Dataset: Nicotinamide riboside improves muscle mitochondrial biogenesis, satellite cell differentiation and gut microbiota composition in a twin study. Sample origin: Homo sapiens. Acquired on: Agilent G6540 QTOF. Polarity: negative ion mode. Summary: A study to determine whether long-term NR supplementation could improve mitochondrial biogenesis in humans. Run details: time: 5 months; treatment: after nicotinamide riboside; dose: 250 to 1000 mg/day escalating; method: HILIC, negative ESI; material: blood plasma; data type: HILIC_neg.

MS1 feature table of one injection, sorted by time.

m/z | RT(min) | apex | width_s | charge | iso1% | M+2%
795.004 | 1.03 | 8.6e2 | 49 | - | - | -
723.001 | 1.03 | 8.5e2 | 20 | - | - | -
777.005 | 1.03 | 8.4e2 | 6 | - | - | -
901.006 | 1.03 | 8.3e2 | 4 | - | - | -
212.990 | 1.03 | 8.1e2 | 9 | - | - | -
464.996 | 1.04 | 1.3e3 | 8 | - | - | -
176.998 | 1.04 | 1.3e3 | 6 | - | - | -
254.989 | 1.04 | 1.3e3 | 6 | - | - | -
515.004 | 1.04 | 1.3e3 | 13 | - | - | -
588.998 | 1.04 | 1.3e3 | 30 | - | - | -
552.995 | 1.04 | 1.2e3 | 9 | - | - | -
428.995 | 1.04 | 1.2e3 | 7 | - | - | -
364.997 | 1.04 | 1.2e3 | 6 | - | - | -
436.998 | 1.04 | 1.2e3 | 7 | - | - | -
632.998 | 1.04 | 1.2e3 | 24 | - | - | -
717.000 | 1.04 | 1.2e3 | 33 | - | - | -
624.999 | 1.04 | 1.2e3 | 18 | - | - | -
448.997 | 1.04 | 1.2e3 | 21 | - | - | -
667.001 | 1.04 | 1.2e3 | 46 | - | - | -
555.000 | 1.04 | 1.2e3 | 20 | - | - | -
410.990 | 1.04 | 1.1e3 | 13 | - | - | -
526.997 | 1.04 | 1.1e3 | 26 | - | - | -
593.004 | 1.04 | 1.1e3 | 9 | - | - | -
662.999 | 1.04 | 1.1e3 | 17 | - | - | -
360.998 | 1.04 | 1.1e3 | 4 | - | - | -
797.003 | 1.04 | 1.1e3 | 8 | - | - | -
242.990 | 1.04 | 1.1e3 | 4 | - | - | -
477.161 | 1.04 | 1.1e3 | 2 | - | - | -
607.002 | 1.04 | 1.0e3 | 14 | - | - | -
570.999 | 1.04 | 1.0e3 | 7 | - | - | -
793.006 | 1.04 | 1.0e3 | 48 | - | - | -
674.999 | 1.04 | 1.0e3 | 19 | - | - | -
278.991 | 1.04 | 1.0e3 | 7 | - | - | -
481.002 | 1.04 | 1.0e3 | 11 | - | - | -
507.000 | 1.04 | 1.0e3 | 17 | - | - | -
781.005 | 1.04 | 9.8e2 | 12 | - | - | -
761.002 | 1.04 | 9.7e2 | 7 | - | - | -
689.005 | 1.04 | 9.7e2 | 26 | - | - | -
848.994 | 1.04 | 9.5e2 | 10 | - | - | -
236.978 | 1.04 | 9.4e2 | 6 | - | - | -
747.006 | 1.04 | 9.3e2 | 8 | - | - | -
853.000 | 1.04 | 9.2e2 | 26 | - | - | -
983.004 | 1.04 | 8.9e2 | 14 | - | - | -
657.004 | 1.04 | 8.9e2 | 4 | - | - | -
847.003 | 1.04 | 8.9e2 | 17 | - | - | -
977.006 | 1.04 | 8.6e2 | 9 | - | - | -
827.009 | 1.04 | 8.6e2 | 31 | - | - | -
775.005 | 1.04 | 8.5e2 | 49 | - | - | -
807.004 | 1.04 | 8.4e2 | 23 | - | - | -
707.008 | 1.04 | 8.2e2 | 7 | - | - | -
586.996 | 1.05 | 1.3e3 | 7 | - | - | -
631.001 | 1.05 | 1.3e3 | 46 | - | - | -
394.989 | 1.05 | 1.2e3 | 21 | - | - | -
362.996 | 1.05 | 1.2e3 | 9 | - | - | -
642.999 | 1.05 | 1.2e3 | 21 | - | - | -
250.995 | 1.05 | 1.2e3 | 5 | - | - | -
480.997 | 1.05 | 1.2e3 | 21 | - | - | -
575.002 | 1.05 | 1.2e3 | 4 | - | - | -
685.005 | 1.05 | 1.2e3 | 26 | - | - | -
284.996 | 1.05 | 1.2e3 | 4 | - | - | -
476.995 | 1.05 | 1.1e3 | 7 | 1 | 40 | 104
576.998 | 1.05 | 1.1e3 | 15 | - | - | -
729.003 | 1.05 | 1.1e3 | 45 | - | - | -
304.995 | 1.05 | 1.1e3 | 14 | - | - | -
322.996 | 1.05 | 1.1e3 | 7 | - | - | -
542.998 | 1.05 | 1.1e3 | 22 | - | - | -
596.997 | 1.05 | 1.0e3 | 6 | - | - | -
682.999 | 1.05 | 1.0e3 | 12 | - | - | -
833.006 | 1.05 | 9.7e2 | 13 | - | - | -
690.997 | 1.05 | 9.3e2 | 9 | - | - | -
773.009 | 1.05 | 9.3e2 | 6 | - | - | -
919.007 | 1.05 | 9.2e2 | 23 | - | - | -
1033.993 | 1.05 | 9.0e2 | 24 | 1 | 83 | -
885.004 | 1.05 | 8.4e2 | 20 | - | - | -
831.009 | 1.05 | 8.4e2 | 40 | - | - | -
497.001 | 1.06 | 1.2e3 | 13 | - | - | -
648.997 | 1.06 | 1.2e3 | 13 | - | - | -
240.990 | 1.06 | 1.1e3 | 18 | - | - | -
547.005 | 1.06 | 1.1e3 | 4 | - | - | -
568.998 | 1.06 | 1.0e3 | 15 | - | - | -
855.001 | 1.06 | 9.0e2 | 6 | - | - | -
461.001 | 1.06 | 8.7e2 | 9 | - | - | -
677.002 | 1.07 | 1.1e3 | 38 | - | - | -
421.001 | 1.07 | 1.1e3 | 6 | - | - | -
825.004 | 1.07 | 1.0e3 | 13 | - | - | -
749.001 | 1.07 | 9.1e2 | 34 | - | - | -
729.007 | 1.07 | 8.6e2 | 21 | - | - | -
380.995 | 1.08 | 1.0e3 | 13 | - | - | -
280.989 | 1.08 | 8.9e2 | 13 | - | - | -
799.003 | 1.08 | 8.5e2 | 36 | - | - | -
652.999 | 1.09 | 9.9e2 | 44 | - | - | -
474.988 | 1.09 | 9.5e2 | 3 | - | - | -
705.004 | 1.10 | 9.3e2 | 27 | - | - | -
893.015 | 1.11 | 9.4e2 | 7 | - | - | -
488.991 | 1.11 | 9.1e2 | 6 | - | - | -
779.011 | 1.11 | 9.0e2 | 28 | - | - | -
373.003 | 1.12 | 1.1e3 | 4 | - | - | -
364.993 | 1.12 | 8.4e2 | 5 | - | - | -
636.350 | 1.14 | 1.2e3 | 4 | - | - | -
725.004 | 1.14 | 1.1e3 | 25 | - | - | -
424.993 | 1.14 | 9.9e2 | 7 | - | - | -
291.005 | 1.14 | 8.9e2 | 4 | - | - | -
534.998 | 1.15 | 1.1e3 | 24 | - | - | -
508.991 | 1.15 | 9.4e2 | 5 | - | - | -
520.991 | 1.15 | 8.5e2 | 7 | - | - | -
460.993 | 1.15 | 8.3e2 | 7 | - | - | -
340.994 | 1.16 | 8.8e2 | 6 | - | - | -
286.992 | 1.16 | 8.8e2 | 6 | - | - | -
294.986 | 1.17 | 1.2e3 | 12 | - | - | -
601.004 | 1.17 | 9.7e2 | 21 | - | - | -
675.001 | 1.17 | 9.1e2 | 20 | - | - | -
683.008 | 1.17 | 8.8e2 | 5 | - | - | -
402.998 | 1.18 | 1.2e3 | 17 | - | - | -
556.996 | 1.18 | 1.1e3 | 70 | - | - | -
778.997 | 1.18 | 9.3e2 | 13 | - | - | -
685.003 | 1.18 | 8.9e2 | 16 | - | - | -
755.002 | 1.18 | 8.6e2 | 23 | - | - | -
561.000 | 1.19 | 1.2e3 | 10 | - | - | -
524.998 | 1.19 | 1.1e3 | 39 | - | - | -
773.005 | 1.19 | 9.3e2 | 57 | - | - | -
488.996 | 1.20 | 1.2e3 | 31 | - | - | -
603.000 | 1.20 | 1.1e3 | 18 | - | - | -
399.004 | 1.20 | 9.7e2 | 4 | - | - | -
642.999 | 1.20 | 9.6e2 | 15 | - | - | -
819.006 | 1.20 | 9.1e2 | 18 | - | - | -
288.997 | 1.20 | 8.7e2 | 9 | - | - | -
510.252 | 1.20 | 8.1e2 | 2 | - | - | -
570.998 | 1.21 | 1.2e3 | 33 | - | - | -
440.991 | 1.21 | 1.2e3 | 5 | - | - | -
446.991 | 1.21 | 9.8e2 | 10 | - | - | -
304.989 | 1.21 | 9.8e2 | 11 | - | - | -
352.996 | 1.21 | 8.7e2 | 4 | - | - | -
364.989 | 1.21 | 8.4e2 | 7 | - | - | -
384.996 | 1.23 | 1.2e3 | 8 | - | - | -
338.997 | 1.23 | 1.1e3 | 33 | - | - | -
574.996 | 1.23 | 1.1e3 | 10 | - | - | -
761.002 | 1.23 | 9.1e2 | 15 | - | - | -
657.001 | 1.23 | 8.5e2 | 16 | - | - | -
458.994 | 1.24 | 1.2e3 | 37 | - | - | -
676.999 | 1.24 | 9.9e2 | 9 | - | - | -
707.000 | 1.24 | 9.1e2 | 12 | - | - | -
656.316 | 1.25 | 1.1e3 | 2 | - | - | -
348.992 | 1.25 | 1.1e3 | 5 | - | - | -
452.994 | 1.25 | 1.1e3 | 8 | - | - | -
302.988 | 1.25 | 1.0e3 | 4 | - | - | -
715.003 | 1.25 | 9.6e2 | 14 | - | - | -
298.998 | 1.25 | 9.5e2 | 4 | - | - | -
372.998 | 1.26 | 1.3e3 | 6 | - | - | -
468.998 | 1.26 | 1.1e3 | 15 | - | - | -
332.999 | 1.26 | 1.0e3 | 31 | - | - | -
508.996 | 1.26 | 1.0e3 | 39 | - | - | -
711.002 | 1.26 | 8.8e2 | 23 | - | - | -
746.997 | 1.26 | 8.1e2 | 7 | - | - | -
743.002 | 1.27 | 1.1e3 | 37 | - | - | -
447.001 | 1.27 | 1.0e3 | 7 | - | - | -
569.000 | 1.27 | 9.9e2 | 34 | - | - | -
461.000 | 1.27 | 9.8e2 | 22 | - | - | -
291.001 | 1.27 | 8.8e2 | 5 | - | - | -
386.994 | 1.28 | 1.2e3 | 18 | - | - | -
629.001 | 1.28 | 1.2e3 | 36 | - | - | -
512.999 | 1.28 | 1.1e3 | 29 | - | - | -
765.005 | 1.28 | 8.3e2 | 14 | - | - | -
587.003 | 1.29 | 1.3e3 | 34 | - | - | -
506.997 | 1.29 | 1.3e3 | 49 | - | - | -
394.994 | 1.29 | 1.0e3 | 13 | - | - | -
687.003 | 1.29 | 9.8e2 | 18 | - | - | -
515.003 | 1.29 | 9.4e2 | 6 | - | - | -
660.994 | 1.29 | 8.3e2 | 6 | - | - | -
316.993 | 1.30 | 9.5e2 | 2 | - | - | -
891.012 | 1.30 | 8.5e2 | 16 | - | - | -
462.996 | 1.31 | 1.1e3 | 34 | - | - | -
474.990 | 1.31 | 9.3e2 | 3 | - | - | -
492.993 | 1.31 | 8.8e2 | 10 | - | - | -
607.004 | 1.31 | 8.3e2 | 9 | - | - | -
450.995 | 1.32 | 1.2e3 | 21 | - | - | -
372.998 | 1.32 | 1.2e3 | 13 | - | - | -
615.007 | 1.32 | 1.2e3 | 4 | - | - | -
592.998 | 1.32 | 1.0e3 | 42 | - | - | -
648.995 | 1.32 | 8.1e2 | 5 | - | - | -
552.997 | 1.33 | 1.1e3 | 64 | - | - | -
448.996 | 1.33 | 1.1e3 | 12 | - | - | -
504.309 | 1.33 | 1.0e3 | 2 | - | - | -
551.001 | 1.33 | 1.0e3 | 7 | - | - | -
875.004 | 1.33 | 1.0e3 | 23 | - | - | -
616.996 | 1.33 | 9.5e2 | 12 | - | - | -
663.003 | 1.33 | 8.7e2 | 21 | - | - | -
707.007 | 1.33 | 8.4e2 | 13 | - | - | -
426.995 | 1.34 | 1.2e3 | 21 | - | - | -
344.989 | 1.34 | 1.2e3 | 10 | - | - | -
416.997 | 1.34 | 1.1e3 | 18 | - | - | -
555.001 | 1.34 | 1.1e3 | 37 | - | - | -
442.993 | 1.34 | 1.1e3 | 26 | - | - | -
286.993 | 1.34 | 1.0e3 | 6 | - | - | -
478.994 | 1.34 | 1.0e3 | 3 | - | - | -
384.991 | 1.34 | 9.8e2 | 5 | - | - | -
638.999 | 1.34 | 9.3e2 | 24 | - | - | -
236.982 | 1.34 | 9.2e2 | 4 | - | - | -
853.004 | 1.34 | 8.1e2 | 10 | - | - | -
611.001 | 1.35 | 1.1e3 | 103 | - | - | -
650.999 | 1.35 | 1.1e3 | 25 | - | - | -
633.001 | 1.35 | 1.1e3 | 12 | - | - | -
695.001 | 1.35 | 1.0e3 | 24 | - | - | -
288.995 | 1.35 | 9.6e2 | 9 | - | - | -
352.992 | 1.35 | 9.3e2 | 21 | - | - | -
514.996 | 1.35 | 9.3e2 | 4 | - | - | -
212.995 | 1.35 | 9.3e2 | 13 | - | - | -
331.000 | 1.35 | 8.9e2 | 12 | - | - | -
803.006 | 1.35 | 8.8e2 | 13 | - | - | -
575.001 | 1.35 | 8.6e2 | 26 | - | - | -
747.005 | 1.35 | 8.3e2 | 13 | - | - | -
298.993 | 1.35 | 8.2e2 | 10 | - | - | -
386.986 | 1.37 | 9.2e2 | 6 | - | - | -
222.998 | 1.37 | 8.3e2 | 10 | - | - | -
340.995 | 1.38 | 1.0e3 | 4 | - | - | -
479.001 | 1.38 | 9.3e2 | 3 | - | - | -
691.002 | 1.38 | 8.8e2 | 7 | - | - | -
1025.637 | 1.38 | 8.8e2 | 4 | - | - | -
1103.652 | 1.38 | 8.4e2 | 4 | - | - | -
360.998 | 1.38 | 8.2e2 | 4 | - | - | -
334.988 | 1.39 | 1.2e3 | 8 | - | - | -
579.003 | 1.39 | 1.0e3 | 20 | - | - | -
242.989 | 1.39 | 8.9e2 | 36 | - | - | -
647.005 | 1.39 | 8.3e2 | 13 | - | - | -
286.990 | 1.40 | 9.3e2 | 10 | - | - | -
526.316 | 1.41 | 1.1e3 | 4 | - | - | -
302.992 | 1.41 | 1.1e3 | 14 | - | - | -
404.992 | 1.41 | 9.5e2 | 6 | - | - | -
551.002 | 1.42 | 1.1e3 | 13 | - | - | -
688.991 | 1.42 | 8.9e2 | 7 | - | - | -
446.996 | 1.42 | 8.8e2 | 26 | - | - | -
527.005 | 1.43 | 1.1e3 | 6 | - | - | -
560.998 | 1.43 | 1.1e3 | 13 | - | - | -
693.011 | 1.43 | 1.0e3 | 4 | - | - | -
298.998 | 1.43 | 9.0e2 | 19 | - | - | -
745.015 | 1.43 | 9.0e2 | 6 | - | - | -
895.005 | 1.43 | 8.7e2 | 46 | - | - | -
843.006 | 1.43 | 8.6e2 | 16 | - | - | -
801.011 | 1.43 | 8.5e2 | 10 | - | - | -
729.009 | 1.43 | 8.5e2 | 7 | - | - | -
622.998 | 1.44 | 1.2e3 | 14 | - | - | -
643.008 | 1.44 | 1.1e3 | 7 | - | - | -
631.000 | 1.44 | 9.4e2 | 6 | - | - | -
697.003 | 1.44 | 9.0e2 | 14 | - | - | -
721.001 | 1.44 | 8.7e2 | 11 | - | - | -
384.991 | 1.44 | 8.6e2 | 6 | - | - | -
388.995 | 1.45 | 1.2e3 | 26 | - | - | -
456.995 | 1.45 | 1.2e3 | 23 | - | - | -
713.009 | 1.45 | 1.1e3 | 21 | - | - | -
577.003 | 1.45 | 1.0e3 | 4 | - | - | -
316.995 | 1.45 | 1.0e3 | 6 | - | - | -
493.000 | 1.45 | 9.4e2 | 19 | - | - | -
619.003 | 1.45 | 9.2e2 | 18 | - | - | -
252.990 | 1.45 | 8.9e2 | 7 | - | - | -
859.006 | 1.45 | 8.7e2 | 23 | - | - | -
813.013 | 1.45 | 8.6e2 | 4 | - | - | -
603.004 | 1.45 | 8.4e2 | 4 | - | - | -
392.995 | 1.46 | 1.2e3 | 11 | - | - | -
544.996 | 1.46 | 1.1e3 | 29 | - | - | -
396.995 | 1.46 | 1.1e3 | 27 | - | - | -
540.999 | 1.46 | 1.1e3 | 26 | - | - | -
701.007 | 1.46 | 1.1e3 | 15 | - | - | -
556.323 | 1.46 | 1.1e3 | 2 | - | - | -
633.004 | 1.46 | 9.8e2 | 8 | - | - | -
704.999 | 1.46 | 9.3e2 | 27 | - | - | -
756.999 | 1.46 | 8.6e2 | 15 | - | - | -
280.984 | 1.46 | 8.6e2 | 4 | - | - | -
640.999 | 1.47 | 1.2e3 | 59 | - | - | -
436.996 | 1.47 | 1.2e3 | 20 | - | - | -
510.995 | 1.47 | 1.1e3 | 13 | - | - | -
564.999 | 1.47 | 1.1e3 | 10 | - | - | -
428.998 | 1.47 | 1.1e3 | 32 | - | - | -
430.996 | 1.47 | 1.0e3 | 16 | - | - | -
494.997 | 1.47 | 1.0e3 | 47 | - | - | -
624.998 | 1.47 | 9.7e2 | 12 | - | - | -
290.997 | 1.47 | 9.6e2 | 6 | - | - | -
475.000 | 1.47 | 9.3e2 | 8 | - | - | -
699.005 | 1.47 | 8.9e2 | 3 | - | - | -
498.999 | 1.48 | 1.0e3 | 31 | - | - | -
364.994 | 1.48 | 9.3e2 | 7 | - | - | -
589.000 | 1.48 | 9.3e2 | 18 | - | - | -
693.000 | 1.48 | 8.5e2 | 14 | - | - | -
456.991 | 1.49 | 1.1e3 | 4 | - | - | -
478.994 | 1.49 | 9.8e2 | 15 | - | - | -
362.995 | 1.49 | 9.5e2 | 13 | - | - | -
889.012 | 1.49 | 9.4e2 | 16 | - | - | -
346.994 | 1.49 | 9.3e2 | 9 | - | - | -
751.004 | 1.49 | 8.8e2 | 17 | - | - | -
871.006 | 1.49 | 8.2e2 | 31 | - | - | -
394.997 | 1.50 | 1.2e3 | 8 | - | - | -
407.001 | 1.50 | 1.1e3 | 5 | - | - | -
564.997 | 1.50 | 1.1e3 | 13 | - | - | -
813.006 | 1.50 | 1.1e3 | 12 | - | - | -
340.998 | 1.50 | 1.0e3 | 4 | - | - | -
763.004 | 1.50 | 1.0e3 | 42 | - | - | -
585.002 | 1.50 | 9.4e2 | 22 | - | - | -
650.999 | 1.50 | 9.2e2 | 19 | - | - | -
476.995 | 1.50 | 9.0e2 | 31 | - | - | -
807.008 | 1.50 | 8.5e2 | 21 | - | - | -
580.998 | 1.51 | 1.2e3 | 42 | - | - | -
671.003 | 1.51 | 1.2e3 | 28 | - | - | -
348.996 | 1.51 | 1.1e3 | 21 | - | - | -
334.995 | 1.51 | 1.0e3 | 15 | - | - | -
306.995 | 1.51 | 1.0e3 | 8 | - | - | -
78.919 | 1.51 | 9.8e2 | 2 | - | - | -
80.917 | 1.51 | 9.6e2 | 2 | - | - | -
759.005 | 1.51 | 9.3e2 | 20 | - | - | -
224.763 | 1.51 | 8.4e2 | 4 | - | - | -
312.993 | 1.52 | 1.2e3 | 6 | - | - | -
765.005 | 1.52 | 1.1e3 | 21 | - | - | -
487.001 | 1.52 | 1.0e3 | 10 | - | - | -
715.002 | 1.52 | 1.0e3 | 36 | - | - | -
649.000 | 1.52 | 1.0e3 | 119 | - | - | -
182.825 | 1.52 | 1.0e3 | 2 | - | - | -
448.999 | 1.52 | 1.0e3 | 5 | - | - | -
367.000 | 1.52 | 9.7e2 | 5 | - | - | -
400.991 | 1.52 | 9.5e2 | 4 | - | - | -
739.003 | 1.52 | 8.8e2 | 7 | - | - | -
865.011 | 1.52 | 8.8e2 | 14 | - | - | -
528.995 | 1.52 | 8.2e2 | 7 | - | - | -
318.986 | 1.53 | 1.1e3 | 7 | - | - | -
657.005 | 1.53 | 1.0e3 | 7 | - | - | -
342.988 | 1.53 | 1.0e3 | 10 | - | - | -
725.006 | 1.53 | 9.7e2 | 11 | - | - | -
426.991 | 1.54 | 1.2e3 | 38 | - | - | -
753.012 | 1.54 | 1.1e3 | 4 | - | - | -
677.007 | 1.54 | 9.2e2 | 4 | - | - | -
716.994 | 1.54 | 8.1e2 | 17 | - | - | -
879.005 | 1.54 | 8.1e2 | 52 | - | - | -
354.988 | 1.55 | 1.2e3 | 10 | - | - | -
689.004 | 1.55 | 9.1e2 | 32 | - | - | -
817.012 | 1.55 | 8.5e2 | 10 | - | - | -
230.992 | 1.55 | 8.2e2 | 5 | - | - | -
643.002 | 1.56 | 9.4e2 | 16 | - | - | -
514.998 | 1.57 | 1.2e3 | 55 | - | - | -
415.000 | 1.57 | 1.1e3 | 10 | - | - | -
512.999 | 1.57 | 1.0e3 | 28 | - | - | -
520.997 | 1.57 | 9.5e2 | 21 | - | - | -
579.000 | 1.57 | 8.5e2 | 7 | - | - | -
439.002 | 1.58 | 1.2e3 | 3 | - | - | -
314.994 | 1.58 | 1.2e3 | 9 | - | - | -
561.002 | 1.58 | 8.7e2 | 8 | - | - | -
646.997 | 1.58 | 8.5e2 | 5 | - | - | -
628.996 | 1.58 | 8.3e2 | 4 | - | - | -
417.000 | 1.59 | 1.1e3 | 10 | - | - | -
382.998 | 1.59 | 1.0e3 | 8 | - | - | -
281.036 | 1.59 | 1.0e3 | 2 | - | - | -
606.997 | 1.59 | 9.6e2 | 22 | - | - | -
781.005 | 1.59 | 9.4e2 | 32 | - | - | -
89.024 | 1.59 | 8.4e2 | 12 | - | - | -
456.996 | 1.60 | 1.2e3 | 13 | - | - | -
464.995 | 1.60 | 1.0e3 | 13 | - | - | -
392.989 | 1.60 | 8.3e2 | 4 | - | - | -
729.006 | 1.60 | 8.2e2 | 15 | - | - | -
518.993 | 1.61 | 1.0e3 | 4 | - | - | -
532.995 | 1.61 | 1.0e3 | 14 | - | - | -
710.999 | 1.61 | 9.2e2 | 15 | - | - | -
386.994 | 1.62 | 1.1e3 | 10 | - | - | -
436.992 | 1.62 | 1.1e3 | 17 | - | - | -
500.993 | 1.62 | 1.1e3 | 20 | - | - | -
538.993 | 1.62 | 9.5e2 | 10 | - | - | -
588.993 | 1.62 | 8.9e2 | 4 | - | - | -
557.001 | 1.62 | 8.6e2 | 4 | - | - | -
534.999 | 1.63 | 1.2e3 | 11 | - | - | -
601.001 | 1.63 | 9.5e2 | 16 | - | - | -
274.993 | 1.63 | 9.1e2 | 29 | - | - | -
286.987 | 1.63 | 8.8e2 | 11 | - | - | -
516.993 | 1.64 | 1.1e3 | 16 | - | - | -
761.006 | 1.64 | 9.3e2 | 54 | - | - | -
851.010 | 1.64 | 8.5e2 | 38 | - | - | -
706.999 | 1.65 | 1.1e3 | 22 | - | - | -
615.004 | 1.65 | 1.0e3 | 12 | - | - | -
524.990 | 1.65 | 9.7e2 | 6 | - | - | -
316.987 | 1.65 | 8.6e2 | 9 | - | - | -
431.000 | 1.66 | 1.1e3 | 11 | - | - | -
636.998 | 1.66 | 9.4e2 | 19 | - | - | -
370.998 | 1.66 | 9.4e2 | 9 | - | - | -
545.003 | 1.66 | 9.4e2 | 17 | - | - | -
256.985 | 1.66 | 9.3e2 | 6 | - | - | -
683.001 | 1.66 | 8.9e2 | 32 | - | - | -
669.011 | 1.66 | 8.7e2 | 9 | - | - | -
869.005 | 1.66 | 8.4e2 | 47 | - | - | -
608.992 | 1.66 | 8.3e2 | 13 | - | - | -
396.998 | 1.67 | 1.1e3 | 7 | - | - | -
719.002 | 1.67 | 9.3e2 | 11 | - | - | -
748.998 | 1.67 | 9.0e2 | 14 | - | - | -
577.006 | 1.67 | 8.9e2 | 9 | - | - | -
376.988 | 1.68 | 1.3e3 | 7 | - | - | -
384.992 | 1.68 | 1.2e3 | 14 | - | - | -
413.003 | 1.68 | 9.3e2 | 10 | - | - | -
588.998 | 1.68 | 9.3e2 | 35 | - | - | -
428.992 | 1.68 | 9.1e2 | 10 | - | - | -
288.996 | 1.68 | 9.0e2 | 6 | - | - | -
679.007 | 1.68 | 8.8e2 | 23 | - | - | -
609.003 | 1.68 | 8.4e2 | 5 | - | - | -
504.999 | 1.69 | 1.0e3 | 31 | - | - | -
805.003 | 1.69 | 9.3e2 | 38 | - | - | -
629.003 | 1.69 | 9.3e2 | 11 | - | - | -
473.003 | 1.69 | 8.4e2 | 6 | - | - | -
831.002 | 1.69 | 8.2e2 | 6 | - | - | -
610.993 | 1.70 | 1.3e3 | 21 | - | - | -
